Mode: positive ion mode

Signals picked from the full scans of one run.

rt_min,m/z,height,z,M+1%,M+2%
8.19,115.965,3.1e1,-,-,-
8.19,258.892,1.4e1,-,-,-
8.20,101.502,5.1e0,-,-,-
8.21,100.016,5.1e0,-,-,-
8.22,112.015,6.8e1,-,-,-
8.22,110.018,3.3e1,-,-,-
8.22,112.956,1.5e1,-,-,-
8.23,143.972,2.1e1,-,-,-
8.23,304.891,6.1e0,-,-,-
8.24,186.959,6.4e1,-,-,-
8.24,184.985,2.3e1,-,-,-
8.24,114.068,5.1e0,-,-,-
8.26,156.969,1.7e1,-,-,-
8.26,155.982,7.1e0,-,-,-
8.26,124.959,6.2e0,-,-,-
8.26,130.007,4.1e0,-,-,-
8.28,102.029,5.1e0,-,-,-
8.29,128.953,7.5e1,-,-,-
8.29,250.180,1.3e1,-,-,-
8.30,113.965,9.5e1,-,-,-
8.30,102.507,4.1e0,-,-,-
8.31,111.520,1.7e1,-,-,-
8.32,143.970,1.8e1,-,-,-
8.33,111.981,3.0e1,-,-,-
8.35,131.934,5.7e0,-,-,-
8.35,154.989,3.2e1,-,-,-
8.39,127.970,1.2e1,-,-,-
8.39,160.960,5.1e0,-,-,-
8.40,165.988,9.1e0,-,-,-
8.40,547.263,8.1e0,-,-,-
8.40,114.080,7.1e0,-,-,-
8.41,126.958,1.2e1,-,-,-
8.41,137.971,7.1e0,-,-,-
8.41,101.070,5.1e0,-,-,-
8.41,258.893,2.3e1,-,-,-
8.41,114.971,1.9e1,-,-,-
8.41,149.024,6.1e0,-,-,-
8.41,203.052,5.1e0,-,-,-
8.43,148.971,5.1e0,-,-,-
8.44,102.032,8.1e0,-,-,-
8.45,128.953,8.6e1,-,-,-
8.45,236.941,1.0e1,-,-,-
8.46,154.989,3.0e1,-,-,-
8.47,165.995,1.6e1,-,-,-
8.47,242.908,5.9e0,-,-,-
8.48,184.988,2.6e1,-,-,-
8.51,186.961,7.9e1,-,-,-
8.51,171.994,2.2e1,-,-,-
8.52,115.968,3.0e1,-,-,-
8.52,114.075,9.1e0,-,-,-
8.52,208.931,4.1e0,-,-,-
8.55,145.937,1.8e1,-,-,-
8.56,157.033,5.1e0,-,-,-
8.56,331.199,3.0e0,-,-,-
8.57,126.961,1.5e1,-,-,-
8.57,113.020,1.4e1,-,-,-
8.57,113.015,1.0e1,-,-,-
8.58,141.013,5.5e0,-,-,-
8.58,187.954,4.1e0,-,-,-
8.59,415.231,3.0e0,-,-,-
8.60,141.964,7.8e1,-,-,-
8.61,186.966,7.5e1,-,-,-
8.61,101.072,8.1e0,-,-,-
8.61,109.026,4.1e0,-,-,-
8.62,676.183,3.0e0,-,-,-
8.63,185.980,6.0e0,-,-,-
8.63,110.511,6.1e0,-,-,-
8.64,145.956,1.5e1,-,-,-
8.64,102.037,4.1e0,-,-,-
8.64,200.985,3.2e0,-,-,-
8.65,100.505,2.3e1,-,-,-
8.65,117.970,6.1e0,-,-,-
8.67,147.965,5.4e0,-,-,-
8.68,128.951,7.3e1,-,-,-
8.68,121.950,2.0e0,-,-,-
8.69,137.982,1.6e1,-,-,-
8.69,417.249,6.1e0,-,-,-
8.71,112.017,6.8e1,-,-,-
8.71,155.001,2.7e1,-,-,-
8.71,110.518,9.6e0,-,-,-
8.72,111.979,3.5e1,-,-,-
8.72,100.509,2.5e1,-,-,-
8.72,184.986,2.3e1,-,-,-
8.72,149.956,1.1e1,-,-,-
8.73,141.961,7.4e1,-,-,-
8.73,169.983,3.1e1,-,-,-
8.73,145.940,1.7e1,-,-,-
8.74,186.962,7.7e1,-,-,-
8.74,241.892,3.3e1,-,-,-
8.74,126.965,9.5e0,-,-,-
8.75,100.014,7.1e0,-,-,-
8.76,112.957,1.8e1,-,-,-
8.76,483.323,2.0e0,-,-,-
8.77,128.955,8.9e1,-,-,-
8.78,154.992,3.5e1,-,-,-
8.78,243.889,1.4e1,-,-,-
8.79,112.515,1.1e1,-,-,-
8.79,112.526,7.1e0,-,-,-
8.80,110.018,4.4e1,-,-,-
8.80,141.004,2.1e1,-,-,-
8.82,115.964,3.0e1,-,-,-
8.83,139.990,3.0e1,-,-,-
8.84,268.917,3.0e0,-,-,-
8.86,435.250,5.2e0,-,-,-
8.87,274.870,7.1e0,-,-,-
8.87,110.967,4.5e0,-,-,-
8.88,111.983,2.6e1,-,-,-
8.89,171.995,2.1e1,-,-,-
8.89,100.021,5.1e0,-,-,-
8.90,337.283,1.4e1,-,-,-
8.90,140.954,6.1e0,-,-,-
8.90,137.991,9.1e0,-,-,-
8.91,165.995,1.2e1,-,-,-
8.92,100.005,7.1e0,-,-,-
8.93,223.980,4.1e0,-,-,-
8.94,139.987,3.9e1,-,-,-
8.94,182.983,2.9e1,-,-,-
8.95,303.881,1.4e1,-,-,-
8.95,417.253,1.1e1,-,-,-
8.96,128.952,9.0e1,-,-,-
8.96,186.960,8.0e1,-,-,-
8.96,112.017,7.8e1,-,-,-
8.96,101.009,6.7e0,-,-,-
8.96,148.966,4.3e0,-,-,-
8.96,112.518,1.3e1,-,-,-
8.97,131.970,7.1e0,-,-,-
8.97,127.965,6.0e0,-,-,-
9.00,113.015,1.3e1,-,-,-
9.01,143.955,1.5e1,-,-,-
9.01,102.125,4.1e0,-,-,-
9.03,143.979,1.7e1,-,-,-
9.04,101.080,8.1e0,-,-,-
9.05,105.069,7.0e1,-,-,-
9.05,121.069,4.1e1,-,-,-
9.05,253.913,5.1e0,-,-,-
9.05,149.932,4.1e0,-,-,-
9.06,425.139,2.7e1,-,-,-
9.06,791.384,1.5e1,-,-,-
9.06,149.034,7.1e0,-,-,-
9.06,101.506,6.1e0,-,-,-
9.07,262.870,7.1e0,-,-,-
9.07,130.967,8.7e1,-,-,-
9.07,111.979,2.8e1,-,-,-
9.07,486.101,2.3e1,-,-,-
9.07,258.883,1.9e1,-,-,-
9.08,241.890,3.0e1,-,-,-
9.09,410.153,3.8e1,-,-,-
9.09,303.893,1.5e1,-,-,-
9.09,129.066,4.1e0,-,-,-
9.11,112.970,2.0e1,-,-,-
9.12,115.964,2.3e1,-,-,-
9.12,466.227,4.1e1,-,-,-
9.12,113.018,1.3e1,-,-,-
9.13,147.064,1.2e1,-,-,-
9.13,158.003,6.1e0,-,-,-
9.14,121.066,3.9e1,-,-,-
9.14,126.950,8.1e0,-,-,-
9.14,100.017,6.1e0,-,-,-
9.15,186.961,6.2e1,-,-,-
9.15,204.972,7.5e0,-,-,-
9.16,313.252,9.0e0,-,-,-
9.16,101.082,8.1e0,-,-,-
9.17,224.005,6.1e0,-,-,-
9.18,169.981,3.2e1,-,-,-
9.18,113.010,1.2e1,-,-,-
9.18,112.520,1.3e1,-,-,-
9.18,131.980,5.1e0,-,-,-
9.19,110.523,7.6e0,-,-,-
9.19,155.985,6.1e0,-,-,-
9.20,117.933,7.1e0,-,-,-
9.21,139.988,3.3e1,-,-,-
9.21,143.961,2.6e1,-,-,-
9.21,114.070,9.1e0,-,-,-
9.21,139.034,4.1e0,-,-,-
9.23,187.978,6.1e0,-,-,-
9.24,115.966,2.8e1,-,-,-
9.25,142.966,1.2e1,-,-,-
9.25,114.971,1.2e1,-,-,-
9.26,112.015,7.1e1,-,-,-
9.26,140.991,1.9e1,-,-,-
9.27,110.020,4.5e1,-,-,-
9.27,111.520,2.1e1,-,-,-
9.28,100.507,3.2e1,-,-,-
9.28,155.000,3.1e1,-,-,-
9.28,158.001,7.1e0,-,-,-
9.29,142.997,5.1e0,-,-,-
9.30,141.964,8.1e1,-,-,-
9.31,186.958,6.3e1,-,-,-
9.31,111.523,2.0e1,-,-,-
9.32,130.970,8.2e1,-,-,-
9.32,113.014,1.1e1,-,-,-
9.32,101.501,4.6e0,-,-,-
9.33,126.953,1.0e1,-,-,-
9.33,102.509,7.1e0,-,-,-
9.33,140.959,6.1e0,-,-,-
9.34,128.951,6.3e1,-,-,-
9.38,137.982,9.9e0,-,-,-
9.39,100.006,7.1e0,-,-,-
9.40,139.022,1.2e1,-,-,-
9.41,223.989,7.1e0,-,-,-
9.44,111.522,2.5e1,-,-,-
9.45,113.965,9.0e1,-,-,-
9.45,182.982,3.1e1,-,-,-
9.45,100.506,2.2e1,-,-,-
9.47,303.876,1.3e1,-,-,-
9.47,109.018,4.1e0,-,-,-
9.48,165.996,9.1e0,-,-,-
9.48,289.890,4.1e0,-,-,-
9.49,102.089,7.1e0,-,-,-
9.50,126.959,1.3e1,-,-,-
9.50,110.523,7.1e0,-,-,-
9.50,101.010,5.1e0,-,-,-
9.50,171.993,2.2e1,-,-,-
9.50,127.979,5.1e0,-,-,-
9.51,141.961,7.7e1,-,-,-
9.51,111.981,2.8e1,-,-,-
9.51,164.006,4.4e0,-,-,-
9.52,140.996,2.3e1,-,-,-
9.53,100.953,5.3e0,-,-,-
9.54,110.018,5.2e1,-,-,-
9.55,186.963,7.4e1,-,-,-
9.55,241.885,2.9e1,-,-,-
9.56,144.982,8.1e0,-,-,-
9.56,143.967,2.2e1,-,-,-
9.57,112.973,1.4e1,-,-,-
9.58,130.968,6.9e1,-,-,-
9.58,149.966,7.1e0,-,-,-
9.59,111.977,2.6e1,-,-,-
9.59,111.518,2.6e1,-,-,-
9.60,114.073,7.1e0,-,-,-
9.60,155.975,6.1e0,-,-,-
9.61,182.984,2.6e1,-,-,-
9.61,507.248,1.0e1,-,-,-
9.61,163.982,7.1e0,-,-,-
9.61,370.827,5.1e0,-,-,-
9.62,112.016,8.3e1,-,-,-
9.62,100.507,2.9e1,-,-,-
9.64,100.011,8.1e0,-,-,-
9.64,101.506,7.1e0,-,-,-
9.65,258.886,2.0e1,-,-,-
9.66,127.971,7.1e0,-,-,-
9.67,140.995,2.3e1,-,-,-
9.67,111.977,2.3e1,-,-,-
9.68,115.967,3.1e1,-,-,-
9.68,111.982,3.1e1,-,-,-
9.68,112.962,1.3e1,-,-,-
9.68,117.948,9.7e0,-,-,-
9.70,100.511,2.8e1,-,-,-
9.70,159.968,1.6e1,-,-,-
9.71,141.965,8.9e1,-,-,-
9.71,130.967,6.5e1,-,-,-
9.71,147.960,5.8e0,-,-,-
9.72,117.931,5.1e0,-,-,-
9.72,143.967,2.8e1,-,-,-
9.75,114.967,9.1e0,-,-,-
9.76,100.507,3.0e1,-,-,-
9.76,114.079,9.1e0,-,-,-
9.76,145.003,4.1e0,-,-,-
9.77,128.957,6.7e1,-,-,-
9.77,171.999,1.8e1,-,-,-
9.78,130.971,6.4e1,-,-,-
9.78,111.976,2.4e1,-,-,-
9.78,129.956,8.1e0,-,-,-
9.78,138.001,6.3e0,-,-,-
9.80,182.988,2.6e1,-,-,-
9.80,140.991,2.3e1,-,-,-
9.82,303.885,1.6e1,-,-,-
9.84,144.994,7.1e0,-,-,-
9.84,114.019,5.1e0,-,-,-
9.85,141.964,9.1e1,-,-,-
9.86,139.988,4.4e1,-,-,-
9.86,100.508,3.1e1,-,-,-
9.88,100.959,2.4e0,-,-,-
9.89,139.992,4.3e1,-,-,-
9.89,140.962,1.3e1,-,-,-
9.89,126.955,1.0e1,-,-,-
9.89,101.512,5.1e0,-,-,-
9.89,143.966,3.0e1,-,-,-
9.90,112.015,8.4e1,-,-,-
9.90,186.962,6.6e1,-,-,-
9.90,115.963,2.2e1,-,-,-
9.90,142.965,1.4e1,-,-,-
9.90,163.984,5.1e0,-,-,-
9.91,101.066,9.1e0,-,-,-
9.92,485.282,1.9e1,-,-,-
9.93,130.968,6.0e1,-,-,-
9.94,117.964,1.6e1,-,-,-
9.94,165.993,1.4e1,-,-,-
9.94,128.953,6.9e1,-,-,-
9.94,154.994,3.1e1,-,-,-
9.94,112.518,1.5e1,-,-,-
9.95,101.012,7.1e0,-,-,-
9.97,184.991,3.5e1,-,-,-
9.97,170.982,7.1e0,-,-,-
9.98,139.995,3.6e1,-,-,-
9.98,176.978,9.2e0,-,-,-
9.98,391.811,5.1e0,-,-,-
9.99,415.204,3.7e1,-,-,-
9.99,111.979,2.4e1,-,-,-
9.99,111.517,1.9e1,-,-,-
10.00,111.522,3.0e1,-,-,-
10.00,117.938,9.3e0,-,-,-
10.00,145.959,1.1e1,-,-,-
10.00,114.074,7.1e0,-,-,-
10.01,143.966,2.7e1,-,-,-
10.01,112.958,1.4e1,-,-,-
10.02,140.993,1.8e1,-,-,-
10.02,125.966,6.1e0,-,-,-
10.04,538.177,7.1e0,-,-,-
10.05,111.980,2.6e1,-,-,-
10.05,148.965,6.6e0,-,-,-
10.05,113.014,1.3e1,-,-,-
10.06,313.277,8.1e0,-,-,-
10.07,130.968,6.6e1,-,-,-
10.07,112.515,1.5e1,-,-,-
10.07,485.277,7.1e0,-,-,-
10.08,139.003,1.2e1,-,-,-
10.09,110.018,4.9e1,-,-,-
10.09,415.214,3.6e1,-,-,-
10.09,111.517,2.5e1,-,-,-
10.09,350.272,6.1e0,-,-,-
10.13,141.966,8.6e1,-,-,-
10.13,117.932,6.5e0,-,-,-
10.14,110.020,5.2e1,-,-,-
10.15,109.524,6.1e0,-,-,-
10.16,115.964,3.6e1,-,-,-
10.16,126.965,9.1e0,-,-,-
10.17,186.964,6.9e1,-,-,-
10.17,113.023,1.2e1,-,-,-
10.20,261.217,2.4e1,-,-,-
10.20,734.343,4.1e0,-,-,-
10.21,730.291,6.1e1,-,-,-
10.22,114.070,1.1e1,-,-,-
10.22,139.036,8.1e0,-,-,-
10.23,285.104,1.0e1,-,-,-
10.24,135.119,1.9e1,-,-,-
10.24,254.906,6.7e0,-,-,-
10.25,126.957,7.1e0,-,-,-
10.26,695.404,3.4e1,-,-,-
10.26,156.985,1.3e1,-,-,-
10.27,367.150,4.2e1,-,-,-
10.27,111.521,2.6e1,-,-,-
10.27,110.017,5.3e1,-,-,-
10.27,346.298,4.5e1,-,-,-
10.28,113.017,1.9e1,-,-,-
10.29,128.955,7.0e1,-,-,-
10.29,169.979,2.0e1,-,-,-
10.29,498.323,1.7e1,-,-,-
10.30,139.994,3.8e1,-,-,-
10.31,476.278,7.3e1,-,-,-
10.31,497.311,5.2e1,-,-,-
10.31,138.985,1.4e1,-,-,-
10.32,100.505,3.4e1,-,-,-
10.32,160.967,4.4e0,-,-,-
10.33,154.993,3.4e1,-,-,-
10.33,241.890,3.4e1,-,-,-
10.33,165.991,1.4e1,-,-,-
10.33,144.985,1.1e1,-,-,-
10.33,114.079,8.1e0,-,-,-
10.34,145.940,1.5e1,-,-,-
10.34,109.099,4.1e0,-,-,-
10.35,163.989,6.1e0,-,-,-
10.36,731.264,2.2e1,-,-,-
10.36,111.524,2.0e1,-,-,-
10.36,677.385,1.2e1,-,-,-
10.36,114.969,1.1e1,-,-,-
10.36,125.981,6.2e0,-,-,-
10.37,477.273,2.3e1,-,-,-
10.37,114.016,5.1e0,-,-,-
10.37,151.987,3.8e0,-,-,-
10.38,704.331,7.1e0,-,-,-
10.40,368.633,6.7e0,-,-,-
10.41,186.962,7.1e1,-,-,-
10.42,366.154,2.6e1,-,-,-
10.42,113.013,2.2e1,-,-,-
10.42,521.334,9.7e0,-,-,-
10.43,115.964,3.5e1,-,-,-
10.43,111.519,2.9e1,-,-,-
10.43,111.980,2.3e1,-,-,-
10.43,303.886,1.2e1,-,-,-
10.43,617.254,1.0e1,-,-,-
10.44,335.258,4.5e1,-,-,-
10.44,100.010,1.2e1,-,-,-
10.44,101.504,7.1e0,-,-,-
10.44,354.270,4.7e1,-,-,-
10.44,367.152,4.4e1,-,-,-
10.44,143.961,3.3e1,-,-,-
10.44,154.988,2.8e1,-,-,-
10.45,261.229,4.3e1,-,-,-
10.47,741.253,8.1e0,-,-,-
10.48,172.965,9.9e0,-,-,-
10.49,701.379,2.0e1,-,-,-
10.49,139.030,6.4e0,-,-,-
10.50,141.964,8.7e1,-,-,-
10.50,243.209,5.1e0,-,-,-
10.52,111.522,3.1e1,-,-,-
10.52,114.969,1.3e1,-,-,-
10.52,113.023,1.2e1,-,-,-
10.52,284.911,8.3e0,-,-,-
10.53,154.994,2.6e1,-,-,-
